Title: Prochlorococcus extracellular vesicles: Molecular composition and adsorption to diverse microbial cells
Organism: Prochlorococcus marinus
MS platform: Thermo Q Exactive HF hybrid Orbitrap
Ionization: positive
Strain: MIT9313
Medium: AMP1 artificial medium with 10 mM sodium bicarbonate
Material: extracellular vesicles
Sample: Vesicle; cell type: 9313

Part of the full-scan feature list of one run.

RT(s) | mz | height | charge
2 | 91.055 | 4.5e6 | 1
2 | 101.097 | 3.8e6 | -
2 | 97.029 | 2.0e6 | -
2 | 81.070 | 2.0e6 | -
2 | 101.060 | 1.9e6 | -
2 | 107.050 | 1.7e6 | -
2 | 97.065 | 1.7e6 | -
2 | 107.086 | 1.4e6 | 1
2 | 109.102 | 1.3e6 | 1
2 | 111.081 | 1.3e6 | -
2 | 119.086 | 1.2e6 | -
2 | 121.065 | 1.1e6 | -
2 | 93.070 | 9.3e5 | 1
2 | 111.044 | 9.3e5 | -
2 | 99.044 | 9.2e5 | -
2 | 115.112 | 8.2e5 | -
2 | 105.070 | 8.0e5 | -
2 | 125.096 | 7.1e5 | -
2 | 123.044 | 7.0e5 | -
2 | 109.065 | 6.9e5 | -
2 | 83.086 | 6.7e5 | -
3 | 214.089 | 9.6e8 | 1
3 | 158.027 | 9.8e7 | 1
3 | 141.000 | 3.5e7 | 1
3 | 95.050 | 1.3e7 | 1
3 | 163.133 | 4.3e6 | 1
3 | 219.047 | 3.0e6 | 1
3 | 100.076 | 2.0e6 | -
3 | 113.060 | 1.5e6 | 1
3 | 447.347 | 1.1e6 | 1
3 | 170.027 | 1.1e6 | -
3 | 115.076 | 1.1e6 | -
3 | 151.112 | 8.5e5 | -
3 | 107.071 | 8.2e5 | -
3 | 123.117 | 7.6e5 | -
3 | 89.060 | 7.4e5 | -
3 | 391.284 | 6.8e5 | -
3 | 242.085 | 6.4e5 | -
4 | 231.116 | 1.6e7 | 1
4 | 212.074 | 9.1e6 | 1
4 | 114.074 | 1.0e6 | -
4 | 135.080 | 7.5e5 | -
4 | 129.091 | 7.0e5 | -
4 | 230.084 | 6.3e5 | -
4 | 113.096 | 6.2e5 | -
5 | 124.087 | 1.8e7 | 1
5 | 123.079 | 5.1e6 | -
5 | 84.056 | 3.5e6 | -
5 | 85.040 | 2.9e6 | -
5 | 228.069 | 1.4e6 | 1
5 | 210.058 | 9.1e5 | -
5 | 84.045 | 7.7e5 | -
6 | 98.072 | 8.4e6 | 1
6 | 103.087 | 6.0e6 | -
6 | 118.065 | 4.3e6 | -
6 | 102.092 | 6.7e5 | -
6 | 137.082 | 6.7e5 | -
6 | 115.050 | 6.6e5 | -
6 | 102.055 | 6.5e5 | -
7 | 87.092 | 2.1e7 | 1
7 | 111.092 | 1.4e7 | 1
7 | 126.103 | 8.9e6 | 1
7 | 101.071 | 8.7e6 | -
7 | 88.076 | 8.6e6 | -
7 | 97.077 | 6.9e6 | 1
7 | 90.092 | 5.7e6 | -
7 | 113.108 | 5.5e6 | 1
7 | 125.071 | 3.3e6 | 1
7 | 113.071 | 2.9e6 | -
7 | 140.082 | 2.7e6 | -
7 | 127.087 | 2.6e6 | 1
7 | 99.056 | 2.5e6 | -
7 | 110.072 | 2.2e6 | 1
7 | 99.092 | 2.0e6 | -
7 | 115.087 | 2.0e6 | -
7 | 125.082 | 1.8e6 | -
7 | 130.098 | 1.6e6 | -
7 | 101.108 | 1.6e6 | -
7 | 109.076 | 1.5e6 | -
7 | 154.097 | 1.5e6 | 1
7 | 129.102 | 1.4e6 | -
7 | 86.061 | 1.4e6 | -
7 | 126.066 | 1.4e6 | -
7 | 96.081 | 1.4e6 | -
7 | 168.113 | 1.4e6 | -
7 | 144.113 | 1.3e6 | -
7 | 152.118 | 1.3e6 | -
7 | 138.103 | 1.2e6 | -
7 | 102.067 | 1.1e6 | -
7 | 156.113 | 1.0e6 | -
7 | 125.108 | 1.0e6 | -
7 | 145.097 | 9.9e5 | -
7 | 143.081 | 9.8e5 | -
7 | 150.103 | 9.5e5 | -
7 | 140.118 | 9.5e5 | -
7 | 139.087 | 9.1e5 | -
7 | 117.103 | 8.7e5 | -
7 | 152.082 | 8.7e5 | -
7 | 138.066 | 8.6e5 | -
7 | 166.098 | 8.2e5 | -
7 | 136.087 | 8.0e5 | -
7 | 136.062 | 7.8e5 | -
7 | 155.129 | 7.4e5 | -
7 | 100.051 | 7.3e5 | -
7 | 139.123 | 7.1e5 | -
7 | 170.129 | 6.8e5 | -
7 | 131.082 | 6.8e5 | -
7 | 170.092 | 6.7e5 | -
7 | 184.108 | 6.6e5 | -
7 | 169.108 | 6.2e5 | -
7 | 167.093 | 6.1e5 | -
7 | 160.097 | 5.9e5 | -
8 | 114.103 | 2.7e6 | -
8 | 128.954 | 2.5e6 | -
14 | 94.066 | 7.7e5 | -
28 | 102.128 | 1.3e6 | -
101 | 810.540 | 2.6e6 | 1
101 | 312.041 | 9.8e5 | 1
102 | 784.524 | 3.6e6 | 1
102 | 782.509 | 3.4e6 | 1
102 | 812.555 | 2.2e6 | 1
102 | 808.524 | 1.4e6 | 1
102 | 182.140 | 7.1e5 | 1
102 | 190.107 | 6.7e5 | 1
103 | 780.493 | 1.1e6 | 1
110 | 416.228 | 6.7e5 | 1
113 | 536.438 | 5.9e5 | 1
114 | 391.284 | 1.9e6 | 1
114 | 568.428 | 1.4e6 | 1
116 | 718.547 | 1.9e6 | 1
116 | 716.531 | 1.4e6 | 1
116 | 720.561 | 6.3e5 | 1
117 | 393.286 | 1.0e6 | 1
117 | 723.502 | 1.0e6 | 1
117 | 721.486 | 6.7e5 | 1
121 | 243.183 | 2.4e6 | 2
122 | 316.212 | 1.5e6 | 1
129 | 288.290 | 1.5e6 | 1
134 | 171.149 | 8.1e5 | 1
135 | 563.266 | 1.0e6 | 1
140 | 221.170 | 9.9e5 | 2
142 | 432.280 | 1.3e6 | 1
143 | 144.927 | 8.7e5 | -
144 | 388.254 | 2.3e6 | 1
146 | 302.196 | 5.2e6 | 1
146 | 344.228 | 5.1e6 | 1
146 | 349.183 | 1.2e6 | 1
146 | 327.201 | 9.2e5 | 1
148 | 242.284 | 1.8e6 | 1
149 | 300.202 | 5.7e6 | 1
149 | 192.159 | 3.9e6 | 1
149 | 283.175 | 3.1e6 | 1
150 | 305.157 | 2.2e6 | 1
153 | 239.149 | 9.0e6 | 1
154 | 261.131 | 4.2e6 | 1
154 | 256.175 | 3.3e6 | 1
154 | 277.105 | 6.7e5 | 1
156 | 144.982 | 3.0e6 | 1
156 | 222.053 | 2.4e6 | 1
156 | 114.092 | 1.7e6 | 1
156 | 198.053 | 1.6e6 | -
156 | 246.206 | 1.1e6 | 1
156 | 353.936 | 8.3e5 | -
156 | 321.132 | 7.5e5 | 1
157 | 181.026 | 3.3e6 | 1
158 | 195.123 | 1.7e7 | 1
158 | 217.105 | 7.4e6 | 1
158 | 212.149 | 2.1e6 | 1
158 | 130.086 | 6.9e5 | 1
158 | 233.079 | 6.9e5 | -
159 | 202.180 | 1.7e7 | 1
159 | 253.191 | 2.7e6 | 1
159 | 206.139 | 2.5e6 | 1
159 | 244.264 | 1.5e6 | 1
159 | 239.139 | 9.2e5 | 1
159 | 132.102 | 1.5e7 | 1
160 | 151.097 | 2.1e6 | 1
160 | 173.078 | 1.8e6 | 1
160 | 168.123 | 7.5e5 | -
160 | 225.207 | 7.3e5 | -
161 | 283.166 | 6.6e5 | 2
164 | 83.061 | 6.5e6 | 1
165 | 142.111 | 1.1e6 | 1
166 | 141.113 | 7.4e7 | 1
169 | 234.077 | 1.7e6 | -
179 | 239.175 | 2.2e6 | 1
253 | 250.988 | 3.8e6 | 1
253 | 292.014 | 7.9e5 | -
258 | 150.112 | 2.1e6 | 1
258 | 265.004 | 1.6e6 | -
259 | 244.264 | 1.7e6 | 1
259 | 130.159 | 8.0e5 | -
260 | 243.207 | 2.0e6 | 1
289 | 128.954 | 2.5e6 | -
289 | 144.927 | 9.2e5 | -
304 | 391.094 | 9.1e5 | -
306 | 383.153 | 8.3e5 | -
317 | 312.041 | 9.6e5 | -
361 | 134.118 | 9.2e5 | 1
393 | 168.069 | 6.1e5 | -
397 | 391.094 | 1.1e6 | -
397 | 531.201 | 6.1e5 | -
398 | 132.102 | 4.7e6 | 1
412 | 536.166 | 8.2e5 | 1
412 | 100.113 | 6.9e5 | 1
413 | 118.123 | 1.3e6 | 1
416 | 95.061 | 1.3e6 | -
430 | 225.207 | 8.1e5 | -
442 | 127.073 | 2.4e6 | 1
455 | 194.118 | 2.7e6 | -
455 | 153.077 | 8.4e5 | 1
465 | 141.113 | 8.7e7 | 1
465 | 171.113 | 6.7e6 | -
465 | 112.087 | 4.2e6 | -
466 | 130.123 | 1.9e6 | -
469 | 172.116 | 6.0e5 | -
471 | 133.099 | 7.8e5 | -
472 | 104.071 | 2.8e6 | -
473 | 118.086 | 1.4e7 | -
473 | 123.041 | 1.8e6 | 1
473 | 166.064 | 7.6e5 | 1
473 | 139.018 | 7.5e5 | -
474 | 449.147 | 5.9e5 | -
475 | 164.067 | 5.2e6 | 1
475 | 119.090 | 7.5e5 | -
476 | 85.077 | 9.0e5 | -
483 | 142.117 | 5.7e6 | -
483 | 142.111 | 1.3e6 | -
504 | 222.112 | 3.9e6 | -
522 | 158.154 | 6.1e5 | 1
524 | 212.095 | 2.6e7 | 1
525 | 122.081 | 4.5e6 | 1
529 | 182.140 | 9.2e5 | -
550 | 536.166 | 1.2e6 | 1
550 | 171.149 | 8.0e5 | -
574 | 178.123 | 5.0e6 | 1
574 | 97.076 | 6.5e5 | -
581 | 97.076 | 6.1e5 | -
589 | 97.076 | 5.9e5 | -
614 | 712.068 | 2.5e6 | -
614 | 553.059 | 1.5e6 | -
614 | 605.063 | 8.1e5 | -
618 | 555.056 | 1.0e6 | -
618 | 389.056 | 6.5e5 | -
618 | 556.054 | 6.0e5 | 1
619 | 550.063 | 8.4e5 | -
620 | 448.051 | 2.4e6 | -
620 | 179.040 | 1.7e6 | -
621 | 711.070 | 2.2e7 | -
621 | 717.061 | 1.2e7 | 1
621 | 338.050 | 5.1e6 | -
621 | 336.053 | 2.6e6 | -
621 | 707.076 | 2.6e6 | -
621 | 552.060 | 1.8e6 | -
621 | 342.044 | 1.7e6 | -
621 | 391.053 | 1.5e6 | -
621 | 285.047 | 1.5e6 | -
621 | 442.060 | 1.2e6 | -
621 | 551.062 | 1.2e6 | -
621 | 503.051 | 9.9e5 | -
621 | 287.044 | 9.5e5 | -
621 | 450.048 | 9.5e5 | -
621 | 607.060 | 8.6e5 | 1
621 | 658.067 | 8.5e5 | 1
621 | 395.047 | 7.9e5 | -
621 | 874.073 | 6.9e5 | 1
621 | 872.076 | 5.9e5 | -
622 | 713.067 | 2.6e7 | 1
622 | 709.073 | 1.1e7 | 1
622 | 340.047 | 4.2e6 | -
622 | 446.054 | 3.9e6 | -
622 | 444.057 | 3.0e6 | -
622 | 499.057 | 2.6e6 | -
622 | 501.054 | 2.1e6 | -
622 | 497.060 | 2.0e6 | -
622 | 721.055 | 1.7e6 | 1
622 | 393.050 | 1.5e6 | -
622 | 554.057 | 1.5e6 | -
622 | 283.050 | 9.2e5 | -
622 | 495.063 | 7.1e5 | -
622 | 873.075 | 6.6e5 | -
622 | 662.061 | 6.3e5 | -
623 | 177.043 | 1.7e6 | -
626 | 194.010 | 3.7e6 | 1
626 | 198.004 | 7.7e5 | -
628 | 198.011 | 3.5e6 | 1
628 | 289.929 | 6.1e5 | 1
631 | 182.033 | 6.6e6 | 1
631 | 148.106 | 1.5e6 | 1
639 | 171.113 | 4.1e6 | 1
639 | 192.062 | 1.1e6 | -
643 | 104.071 | 2.0e6 | 1
645 | 151.035 | 1.3e6 | -
653 | 100.113 | 2.4e6 | 1
653 | 181.031 | 2.0e6 | -
654 | 123.041 | 1.0e7 | 1
654 | 102.128 | 7.4e5 | 1
657 | 199.041 | 1.3e6 | -
657 | 124.041 | 1.3e6 | -
657 | 239.021 | 6.4e5 | -
665 | 118.086 | 7.0e6 | -
665 | 93.074 | 2.2e6 | 1
670 | 222.112 | 2.7e6 | -
670 | 132.102 | 2.2e6 | 1
671 | 141.113 | 3.5e7 | 1
675 | 112.087 | 1.7e6 | 1
710 | 178.123 | 1.4e6 | -
748 | 125.038 | 1.4e6 | -
760 | 157.170 | 1.5e6 | -
777 | 87.092 | 6.5e5 | -
779 | 180.044 | 2.4e6 | -
780 | 197.008 | 1.1e6 | -
781 | 139.018 | 3.7e6 | -
784 | 260.997 | 6.0e5 | 1
787 | 312.041 | 5.9e5 | -
806 | 250.988 | 2.6e6 | -
810 | 116.082 | 1.3e6 | -
817 | 265.003 | 1.0e6 | -
824 | 100.087 | 1.5e6 | -
825 | 373.911 | 1.0e6 | -
832 | 140.011 | 9.0e5 | -
834 | 357.934 | 1.5e7 | -
834 | 316.961 | 9.6e5 | -
838 | 103.087 | 1.2e6 | -
840 | 414.884 | 1.3e7 | 1
840 | 359.931 | 1.9e6 | -
840 | 316.907 | 9.4e5 | -
848 | 300.975 | 6.4e5 | -
855 | 512.861 | 6.0e5 | 1
861 | 300.983 | 1.2e7 | -
861 | 358.935 | 2.3e6 | -
861 | 477.880 | 1.2e6 | 1
866 | 420.930 | 1.2e6 | -
873 | 534.830 | 9.7e5 | 1
873 | 301.985 | 1.8e6 | -
873 | 302.981 | 1.6e6 | -
878 | 436.867 | 7.7e5 | -
880 | 379.916 | 8.6e5 | 1
884 | 259.957 | 8.8e5 | -
887 | 114.559 | 7.7e5 | -
898 | 246.031 | 1.0e6 | -
903 | 221.017 | 1.1e6 | -
904 | 244.033 | 7.0e6 | 1
911 | 119.082 | 6.4e5 | -
912 | 203.007 | 1.1e7 | -
919 | 204.007 | 1.3e6 | -
930 | 205.004 | 1.6e6 | 1
945 | 119.082 | 8.0e5 | -
949 | 260.011 | 8.8e5 | -
954 | 86.072 | 4.4e6 | -
957 | 218.984 | 8.9e5 | -
966 | 103.087 | 9.3e5 | -
966 | 119.082 | 6.5e5 | -
1022 | 192.062 | 1.2e6 | 1
1027 | 260.997 | 8.2e5 | -
1028 | 123.040 | 1.1e7 | -
1032 | 164.067 | 3.3e7 | 1
1032 | 125.038 | 1.5e6 | -
1036 | 141.051 | 2.1e6 | -
1036 | 181.031 | 1.4e6 | -
1043 | 124.041 | 1.4e6 | -
1044 | 199.041 | 1.2e6 | -
1071 | 151.035 | 1.3e6 | 1
1080 | 87.092 | 7.8e6 | -
1080 | 111.092 | 2.6e6 | -
1080 | 126.103 | 2.4e6 | -
1080 | 103.087 | 2.3e6 | -
1080 | 117.066 | 1.9e6 | -
1080 | 130.098 | 1.9e6 | -
1080 | 101.071 | 1.7e6 | -
1080 | 97.077 | 1.6e6 | 1
1080 | 114.103 | 1.3e6 | -
1080 | 127.087 | 1.3e6 | -
1080 | 113.071 | 9.8e5 | -
1080 | 182.032 | 9.7e5 | -
1080 | 124.087 | 8.9e5 | -
1080 | 102.067 | 8.5e5 | -
1080 | 115.087 | 7.8e5 | -
1080 | 142.098 | 7.0e5 | -
1080 | 116.082 | 7.0e5 | -
1080 | 154.098 | 6.8e5 | -
1080 | 131.082 | 6.7e5 | -
1080 | 145.097 | 6.6e5 | -
1080 | 117.103 | 6.4e5 | -
1080 | 89.072 | 5.9e5 | -
1090 | 119.082 | 8.6e5 | -
1097 | 197.008 | 9.6e5 | -
1100 | 104.082 | 6.4e5 | -
1122 | 139.018 | 4.3e6 | 1
1122 | 182.077 | 8.8e5 | -
1122 | 180.044 | 3.0e6 | -
1160 | 103.087 | 1.4e6 | -
1160 | 119.082 | 8.8e5 | -
1272 | 214.090 | 1.6e6 | -
1275 | 110.072 | 1.4e6 | -
1276 | 98.072 | 3.8e6 | 1
1287 | 103.087 | 1.8e6 | 1
1287 | 119.082 | 1.5e6 | -
1287 | 85.077 | 1.4e6 | 1
1292 | 114.092 | 9.7e5 | -
